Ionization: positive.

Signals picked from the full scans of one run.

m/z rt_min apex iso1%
213.146 5.76 7.9e1 -
579.090 5.80 2.2e2 -
557.121 5.83 2.7e2 -
1461.338 5.94 3.8e2 -
699.131 6.04 1.5e2 -
659.143 6.07 8.6e1 54
689.153 6.14 1.9e2 34
689.158 6.28 8.0e1 -
761.165 6.40 1.8e3 38
557.123 6.40 8.1e2 28
796.197 6.40 4.5e2 39
801.156 6.40 2.7e2 -
873.100 6.40 1.3e2 -
1579.306 6.40 7.6e1 79
824.235 6.41 9.6e1 57
419.077 6.47 8.8e1 -
158.961 6.87 1.3e2 -
331.062 7.08 7.7e2 21
527.120 7.10 3.4e2 33
527.116 7.11 3.6e2 31
266.053 7.15 9.8e1 31
275.185 7.16 8.0e2 -
351.194 7.16 6.0e2 -
710.311 7.16 6.0e2 -
293.196 7.16 5.7e2 26
711.318 7.16 4.7e2 36
276.194 7.16 2.0e2 -
681.366 7.16 1.5e2 31
149.133 7.16 1.0e2 -
715.319 7.16 9.0e1 -
374.272 7.16 8.1e1 -
195.132 7.17 2.5e2 -
364.113 7.17 2.1e2 -
352.206 7.17 1.4e2 -
679.385 7.17 9.2e1 -
527.118 7.31 2.1e2 26
158.962 7.48 1.3e2 -
165.127 7.51 7.8e1 -
385.148 7.57 1.3e2 -
366.128 7.57 1.1e2 -
266.051 7.58 9.4e1 -
307.073 7.59 1.1e2 -
683.417 7.59 1.1e2 54
507.331 7.59 9.8e1 -
354.219 7.60 1.6e2 -
177.126 7.60 7.9e1 -
714.343 7.61 7.0e2 70
353.209 7.61 6.6e2 -
295.212 7.61 6.3e2 24
277.205 7.61 3.9e2 -
195.133 7.61 3.7e2 19
717.349 7.61 2.8e2 37
685.393 7.61 1.5e2 35
149.133 7.61 1.4e2 -
213.146 7.61 1.1e2 -
278.212 7.61 8.6e1 -
387.145 7.61 8.2e1 -
598.277 7.65 8.6e1 -
238.060 7.69 1.3e2 25
162.137 7.69 7.7e1 -
453.249 7.69 1.4e2 25
179.136 7.70 5.4e2 -
482.201 7.71 4.9e2 -
161.129 7.71 4.3e2 -
483.205 7.71 2.8e2 28
197.149 7.71 2.0e2 18
269.075 7.71 1.5e2 -
180.144 7.71 1.1e2 -
279.082 7.72 1.3e2 -
271.074 7.72 1.2e2 -
638.187 7.96 7.7e1 -
549.265 7.97 2.1e2 -
567.272 7.98 1.0e2 -
158.961 8.14 1.3e2 -
404.184 9.06 1.7e2 28
105.074 9.06 1.6e2 -
387.154 9.06 1.1e3 -
795.264 9.06 1.0e2 -
121.067 9.06 9.7e1 -
432.211 9.12 3.3e2 -
795.273 9.14 1.2e2 49
474.219 9.14 1.1e2 -
466.196 9.14 7.7e1 -
790.319 9.15 9.0e1 55
267.112 9.15 8.1e1 -
388.161 9.16 3.3e2 22
409.136 9.16 2.6e2 -
418.199 9.16 1.7e2 -
267.115 9.17 8.4e1 -
790.309 9.17 8.0e1 62
158.962 9.25 1.2e2 -
158.961 9.45 1.1e2 -
337.219 10.20 9.6e1 -
360.291 10.23 7.7e1 -
730.229 10.27 9.1e1 -
354.253 10.29 8.0e1 -
699.302 10.32 2.5e2 -
659.311 10.32 1.1e2 40
353.250 10.34 3.1e2 -
694.348 10.34 1.6e2 -
700.296 10.34 8.4e1 -
497.278 10.39 1.2e2 -
700.304 10.39 1.0e2 -
335.242 10.39 8.1e1 -
476.248 10.46 2.6e2 -
518.287 10.49 8.9e2 34
694.348 10.53 1.4e2 43
730.226 10.53 8.9e1 -
335.241 10.57 9.7e1 -
699.301 10.60 2.4e2 33
353.251 10.60 2.5e2 30
700.303 10.66 8.9e1 -
476.246 10.68 3.0e2 -
518.287 10.73 6.7e2 30
278.213 10.92 8.6e1 -
158.962 10.94 7.6e1 -
277.205 10.98 3.7e2 26
505.228 11.09 1.4e2 -
527.203 11.14 1.2e2 -
505.222 11.16 1.6e2 30
487.213 11.16 1.2e2 -
333.225 11.18 5.6e2 28
542.277 11.21 8.8e1 -
478.259 11.22 1.0e3 26
337.257 11.23 1.0e2 -
452.214 11.26 7.6e1 -
520.298 11.27 2.6e3 34
523.268 11.31 1.2e2 -
579.241 11.33 2.5e2 -
353.252 11.33 2.3e2 -
580.235 11.33 8.8e1 -
497.282 11.36 8.5e1 32
522.250 11.37 3.8e2 27
537.267 11.42 1.8e2 -
478.259 11.47 1.3e3 29
542.282 11.48 1.2e2 32
469.205 11.49 1.3e2 -
487.214 11.50 2.3e2 -
333.226 11.50 1.5e2 -
527.205 11.52 8.0e1 38
520.298 11.53 2.5e3 35
507.241 11.53 8.7e1 -
335.242 11.54 3.2e2 32
1051.527 11.55 8.8e1 73
538.268 11.57 1.4e2 -
532.309 11.57 1.1e2 -
537.264 11.59 4.0e2 -
353.250 11.61 4.6e2 26
261.211 11.61 1.0e2 -
579.239 11.63 9.9e1 -
597.259 11.69 7.8e1 42
337.259 11.71 1.4e2 23
597.257 11.73 9.3e1 -
522.250 11.76 1.4e2 -
279.221 11.78 2.0e2 -
496.309 11.85 1.2e2 -
433.208 11.94 7.8e1 -
335.244 11.96 1.6e2 -
335.252 12.06 1.1e2 -
454.264 12.13 5.0e2 27
277.167 12.13 9.0e1 -
496.303 12.17 1.5e3 31
522.319 12.23 5.0e2 31
522.319 12.52 4.6e2 -
523.319 12.55 1.1e2 -
531.236 12.92 8.1e1 -
509.256 12.95 9.0e1 -
337.256 12.96 3.1e2 -
338.264 12.98 7.8e1 -
895.425 12.99 7.7e1 -
531.369 13.02 8.1e1 -
337.256 13.24 2.7e2 28
417.217 13.25 1.1e2 32
466.232 13.50 8.1e1 -
302.966 13.56 1.0e2 -
505.219 13.57 3.6e2 -
965.450 13.58 2.5e2 54
539.154 13.58 2.2e2 40
311.240 13.59 1.1e3 -
465.231 13.59 4.7e2 24
483.240 13.59 2.0e2 -
270.087 13.59 1.2e2 33
447.223 13.60 3.6e2 -
312.248 13.60 2.9e2 -
466.235 13.60 1.2e2 -
290.599 13.60 8.1e1 24
1021.365 13.61 7.6e1 56
987.427 13.61 8.2e1 -
506.224 13.62 1.1e2 -
270.084 13.62 1.0e2 -
541.153 13.62 9.1e1 -
524.334 13.80 1.1e2 23
374.284 14.12 8.4e1 -
352.304 14.13 1.6e2 30
279.217 14.16 6.8e2 -
335.135 14.16 2.8e2 22
280.225 14.16 1.9e2 -
497.281 14.21 7.7e1 -
733.392 14.21 2.4e2 -
711.407 14.21 1.6e2 42
